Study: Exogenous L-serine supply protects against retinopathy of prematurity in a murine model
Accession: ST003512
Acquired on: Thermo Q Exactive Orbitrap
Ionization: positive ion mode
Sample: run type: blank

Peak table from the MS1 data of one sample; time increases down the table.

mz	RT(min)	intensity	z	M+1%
172.152	0.16	4.2e4	-	-
145.013	0.16	3.5e4	-	-
322.846	0.16	3.3e4	-	-
536.165	0.16	3.1e4	1	47
87.045	0.16	2.6e4	-	-
200.183	0.16	2.6e4	-	-
311.261	0.16	2.3e4	-	-
357.146	0.16	2.2e4	-	-
195.087	0.16	2.2e4	-	-
130.086	0.16	2.1e4	-	-
194.117	0.16	2.1e4	-	-
97.040	0.16	2.0e4	-	-
113.107	0.16	1.8e4	-	-
371.162	0.16	1.7e4	-	-
122.060	0.16	1.4e4	-	-
157.133	0.16	1.2e4	-	-
76.076	0.16	1.1e4	-	-
251.185	0.16	1.0e4	-	-
152.107	0.16	1.0e4	-	-
80.027	0.16	1.0e4	-	-
181.122	0.16	9.7e3	-	-
170.117	0.16	9.7e3	-	-
343.131	0.16	9.5e3	-	-
209.153	0.16	9.3e3	-	-
121.101	0.16	9.0e3	-	-
193.143	0.16	8.9e3	-	-
369.224	0.16	8.4e3	-	-
610.184	0.16	8.2e3	-	-
164.107	0.16	8.1e3	-	-
79.022	0.16	8.1e3	-	-
124.112	0.16	8.0e3	-	-
125.096	0.16	7.6e3	-	-
195.137	0.16	7.4e3	-	-
373.120	0.16	7.2e3	-	-
252.180	0.16	7.2e3	-	-
200.200	0.16	6.7e3	-	-
180.101	0.16	6.7e3	-	-
153.102	0.16	5.6e3	-	-
167.106	0.18	3.7e4	-	-
186.185	0.18	3.6e4	1	17
206.066	0.18	2.7e4	-	-
202.143	0.18	1.4e4	-	-
123.080	0.18	1.3e4	-	-
179.063	0.18	1.2e4	-	-
215.157	0.18	9.1e3	-	-
227.200	0.18	7.1e3	-	-
179.106	0.18	6.4e3	-	-
137.096	0.18	6.2e3	-	-
236.909	0.18	6.1e3	-	-
192.887	0.21	3.8e4	-	-
194.885	0.21	3.4e4	-	-
347.242	0.21	2.6e4	1	28
185.117	0.21	1.6e4	-	-
153.091	0.21	1.3e4	-	-
320.242	0.21	1.2e4	-	-
149.096	0.21	9.8e3	-	-
184.112	0.21	9.7e3	-	-
354.163	0.21	9.2e3	-	-
185.153	0.21	9.2e3	-	-
196.884	0.21	8.5e3	-	-
114.113	0.21	7.9e3	-	-
234.911	0.21	7.6e3	-	-
304.175	0.21	7.5e3	-	-
393.297	0.21	6.9e3	-	-
211.132	0.21	6.6e3	-	-
125.060	0.21	6.4e3	-	-
198.185	0.21	5.8e3	-	-
141.091	0.21	5.7e3	-	-
303.216	0.23	3.8e4	1	18
139.018	0.23	2.1e4	-	-
97.065	0.23	1.6e4	-	-
111.081	0.23	1.4e4	-	-
172.169	0.23	1.1e4	-	-
138.055	0.23	9.2e3	-	-
156.102	0.23	9.2e3	-	-
354.405	0.23	9.1e3	-	-
200.128	0.23	8.5e3	-	-
103.123	0.23	7.2e3	-	-
127.075	0.23	7.2e3	-	-
550.628	0.23	7.1e3	-	-
144.138	0.23	6.2e3	-	-
751.564	0.23	5.8e3	-	-
124.039	0.26	1.0e4	-	-
83.050	0.26	9.4e3	-	-
105.070	0.26	8.4e3	-	-
173.080	0.26	8.1e3	-	-
139.075	0.26	7.7e3	-	-
93.070	0.26	6.5e3	-	-
84.686	0.26	6.2e3	-	-
139.111	0.26	5.9e3	-	-
151.111	0.26	5.8e3	-	-
213.184	0.26	5.7e3	-	-
174.127	0.28	2.0e4	-	-
365.048	0.28	1.1e4	-	-
114.069	0.28	1.0e4	-	-
164.136	0.28	9.5e3	-	-
229.143	0.28	9.4e3	-	-
244.190	0.28	6.8e3	-	-
140.010	0.28	6.6e3	-	-
259.190	0.28	6.3e3	-	-
